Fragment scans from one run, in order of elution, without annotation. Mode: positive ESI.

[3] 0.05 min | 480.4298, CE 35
Intense (>33%)	264.2378

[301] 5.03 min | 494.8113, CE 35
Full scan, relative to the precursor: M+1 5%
Intense (>33%)	453.7903
Moderate (8-33%)	435.2560 436.2193 437.2600 439.2780 448.1938 449.1468 471.1030 471.9440 477.3676
Faint (<8%)	251.1910 258.0059 351.2946 364.7173 368.8925 405.3296 406.4524 409.2129 411.0357 434.1809 476.2318 480.5019 485.4790

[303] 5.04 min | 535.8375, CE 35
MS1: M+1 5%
Intense (>33%)	281.1544 494.3821 513.9107 517.5816 518.3157 519.3823 527.1100
Moderate (8-33%)	272.3297 306.3538 321.1416 363.8372 375.9142 378.1659 386.8112 389.4815 391.1494 395.0197 420.1261 445.7359 460.5443 466.9570 483.0822 489.8517 490.9579 492.8986 497.7145 499.3260 500.0300 506.6514 507.8912 508.8367 513.1345 520.2469 521.9417 524.6134 531.4633

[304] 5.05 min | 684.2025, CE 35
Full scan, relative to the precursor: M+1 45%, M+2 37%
Intense (>33%)	341.0688 428.9545
Moderate (8-33%)	221.2352 325.1699 355.1001 403.2237 593.5917 636.8217 638.3407 649.0759 667.0945
Faint (<8%)	269.0405 281.1232 404.7933 444.9339 488.8813 594.7421 609.7270 613.1912 632.0135 639.6735 642.4797 660.5445 674.9274 675.7061

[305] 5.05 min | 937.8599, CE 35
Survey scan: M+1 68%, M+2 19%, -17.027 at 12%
Intense (>33%)	415.0234 430.7108 449.0140 595.4763 599.7736 782.3706 800.7010 901.4435 902.1383 919.6055

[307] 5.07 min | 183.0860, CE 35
Intense (>33%)	141.8214 146.9596 165.0233
Moderate (8-33%)	128.9162

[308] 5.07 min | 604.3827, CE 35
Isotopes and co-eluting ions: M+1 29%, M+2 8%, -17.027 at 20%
Intense (>33%)	206.9352 263.1286 474.8942 531.0872
Moderate (8-33%)	583.6265
Faint (<8%)	177.0987 305.3731

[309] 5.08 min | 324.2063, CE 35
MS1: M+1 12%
Intense (>33%)	268.1590
Faint (<8%)	212.1616

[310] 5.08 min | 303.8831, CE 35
Intense (>33%)	262.8347 283.2904 292.0254
Moderate (8-33%)	280.8315
Faint (<8%)	218.9113 285.3264 286.2368 287.9868

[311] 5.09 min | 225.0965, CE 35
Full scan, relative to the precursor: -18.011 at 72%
Intense (>33%)	183.9007 207.0602
Moderate (8-33%)	104.9688 147.0462 179.0279 182.8917 189.1037 208.1129
Faint (<8%)	109.1301 164.9355 167.0631 195.0755 197.0625 201.8282 209.0554 223.1353

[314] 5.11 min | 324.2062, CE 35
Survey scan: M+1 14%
Intense (>33%)	268.1956
Faint (<8%)	212.0823

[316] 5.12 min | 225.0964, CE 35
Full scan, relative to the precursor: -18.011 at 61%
Intense (>33%)	184.0040 207.0921
Moderate (8-33%)	104.9433 147.0303 164.9796 179.1327 189.0238 197.1523
Faint (<8%)	122.9140 125.1488 137.0310 181.0603 195.0314 208.0662 208.9787

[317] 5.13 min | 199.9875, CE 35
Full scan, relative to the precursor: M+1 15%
Intense (>33%)	158.8258
Faint (<8%)	182.0532

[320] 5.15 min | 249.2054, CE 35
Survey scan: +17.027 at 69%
Intense (>33%)	172.9282
Moderate (8-33%)	114.9271 174.9626 202.9948 230.9985
Faint (<8%)	100.9095 132.9565 189.0806 193.0892 220.9320

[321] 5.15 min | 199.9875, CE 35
Intense (>33%)	158.9545
Faint (<8%)	182.0692

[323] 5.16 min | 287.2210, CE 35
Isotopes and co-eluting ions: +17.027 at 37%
Intense (>33%)	203.1156 245.7542 269.2911
Moderate (8-33%)	124.9790 174.8795 187.0364 189.1092 198.8013 223.0847 224.9829 241.0859 255.1417 256.1482 264.0413 267.2779 270.0927
Faint (<8%)	143.1406 148.9198 150.8121 158.9036 161.1155 168.0130 172.9741 200.9005 202.0202 210.9575 213.0223 213.8116 227.2847 227.9524 257.0677 258.9994 259.9974 265.8746

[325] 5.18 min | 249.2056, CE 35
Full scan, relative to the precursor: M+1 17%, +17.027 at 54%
Intense (>33%)	172.9879
Moderate (8-33%)	114.9761 116.8944 174.8677 202.9909 231.0918
Faint (<8%)	100.9842 221.0126

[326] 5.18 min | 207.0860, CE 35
Intense (>33%)	133.0486 151.0622 189.0630
Moderate (8-33%)	89.0156 110.8474 128.8981 145.0815 146.9502
Faint (<8%)	68.8927 82.9803 107.0870 161.1076 165.0645 171.1075 176.0766 179.0268

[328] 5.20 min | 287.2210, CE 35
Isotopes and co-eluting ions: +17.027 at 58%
Intense (>33%)	203.1008 246.0400 269.1968
Moderate (8-33%)	174.8741 187.0613 208.9876 222.9975 225.1032 227.1496 240.9519 245.1517 254.8664 259.0002
Faint (<8%)	111.1511 112.8884 124.9499 144.9695 146.9584 161.0921 173.0272 185.1093 199.1950 206.8120 213.2453 226.1295 246.9377 257.2681 257.8844 263.9392 266.7869 270.0899 272.2173 278.2935

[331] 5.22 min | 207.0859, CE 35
Intense (>33%)	133.0384 151.0676 188.9928
Moderate (8-33%)	88.9705 129.0226 145.0718 146.8084
Faint (<8%)	83.0362 98.9250 111.0390 123.0384 161.0101 165.0432 179.0439

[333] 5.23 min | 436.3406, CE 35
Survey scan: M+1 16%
Intense (>33%)	391.0993
Moderate (8-33%)	390.3976
Faint (<8%)	278.9309

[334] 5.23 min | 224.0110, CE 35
Intense (>33%)	182.8819
Moderate (8-33%)	206.1589 207.1356
Faint (<8%)	178.0875 200.8671 208.0751

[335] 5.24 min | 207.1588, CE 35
Intense (>33%)	133.0641 150.9748 188.9691
Moderate (8-33%)	88.9458 110.9589 128.9042 144.9775 146.8821
Faint (<8%)	68.9721 82.9428 119.0528 122.9348 160.8941 163.1052 179.0974

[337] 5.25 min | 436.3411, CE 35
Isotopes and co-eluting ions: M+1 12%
Intense (>33%)	391.0053
Faint (<8%)	148.9610 279.0923 389.7080

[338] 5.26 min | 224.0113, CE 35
Intense (>33%)	182.9556
Moderate (8-33%)	206.0925 207.1594
Faint (<8%)	177.9436 200.8104 208.0794

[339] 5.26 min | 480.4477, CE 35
Intense (>33%)	316.0631 318.8472 379.6835 462.4293 463.2254
Moderate (8-33%)	193.9365 320.0385 433.7255 435.1307 456.3940

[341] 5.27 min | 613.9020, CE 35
Intense (>33%)	357.2457 522.0991 602.1279
Moderate (8-33%)	227.1477 442.9504 567.5765 596.3713

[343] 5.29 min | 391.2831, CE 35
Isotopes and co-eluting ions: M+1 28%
Intense (>33%)	148.9901 149.9120 166.9738
Moderate (8-33%)	168.0377 278.9253 280.0398
Faint (<8%)	260.2919 346.0817 351.1066

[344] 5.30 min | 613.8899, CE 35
Intense (>33%)	285.0800 355.3185 359.1476 515.4307 537.4657 549.0659 556.7519 573.2296 592.4048 596.8386

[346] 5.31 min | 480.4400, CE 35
Intense (>33%)	187.2189 336.1757 421.9664 433.7520 436.9677 438.6716 462.7461
Moderate (8-33%)	360.0506 378.1169 394.8417 437.7248 444.9118

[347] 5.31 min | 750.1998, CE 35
Intense (>33%)	703.9799 705.9454
Moderate (8-33%)	731.5098

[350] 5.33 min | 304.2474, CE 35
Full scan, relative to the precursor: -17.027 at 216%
Intense (>33%)	262.8655
Moderate (8-33%)	257.9551 258.9288 263.8113 283.1436 285.9103 286.8060
Faint (<8%)	199.2485 218.7762 274.3436 283.8533 289.3234 291.9461

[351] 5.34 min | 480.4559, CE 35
Intense (>33%)	213.0775 362.0775 406.8058 435.0919 438.5004 450.5196 461.9076 464.0471
Moderate (8-33%)	176.9415 319.1674 400.2114 401.0846 417.2375 439.2767 457.8997 462.7684

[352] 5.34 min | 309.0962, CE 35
Intense (>33%)	126.9415 291.1223
Moderate (8-33%)	147.0473 165.0003 196.9884 199.0156 203.1189 217.0680 227.1582 231.1256 243.1736 245.0230 263.2421 267.8340 273.2026
Faint (<8%)	96.9741 98.8802 109.0996 119.0026 123.0674 144.8561 168.9905 171.1106 183.0614 201.1835 209.0011 213.0681 251.2317 255.0968 285.7623

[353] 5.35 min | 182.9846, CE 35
Intense (>33%)	141.8943 165.0194
Moderate (8-33%)	146.9479
Faint (<8%)	128.9925

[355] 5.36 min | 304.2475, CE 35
Intense (>33%)	262.8564
Moderate (8-33%)	199.2102 257.8342 258.8789 261.8543 263.8959 280.7928 283.2981 285.7093
Faint (<8%)	130.9508 178.0677 240.8992 244.7537 268.9545 283.9801 292.2312 292.9753

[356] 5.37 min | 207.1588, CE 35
Intense (>33%)	133.0252 151.0644 188.9659
Moderate (8-33%)	88.9665 128.9438 145.0777 146.9320
Faint (<8%)	100.8971 110.9699 161.0462 165.0528 165.9234 178.7949

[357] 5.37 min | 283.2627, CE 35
Intense (>33%)	237.0541 247.2673 265.1496
Moderate (8-33%)	95.0142 108.9831 121.0231 122.9485 134.9628 149.0810 241.2865 242.0195
Faint (<8%)	92.9216 107.1175 111.0495 128.8282 155.0449 163.1543 164.8957 169.2111 177.1763 178.9205 193.0018 213.1187 222.9972 225.1340 251.0698 254.2081 254.9290 265.8007 266.9983 268.1051

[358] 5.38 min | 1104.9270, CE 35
Intense (>33%)	1058.3778

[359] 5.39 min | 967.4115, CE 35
Intense (>33%)	906.1235

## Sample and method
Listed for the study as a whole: Petroselinum crispum, blank sample
Acquired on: LTQ-FT (Thermo Fisher Scientific)
This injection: treatment: greenhouse grown; tissue: shoot; cultivar: Paramount
Study: LC-MS analysis of parsley
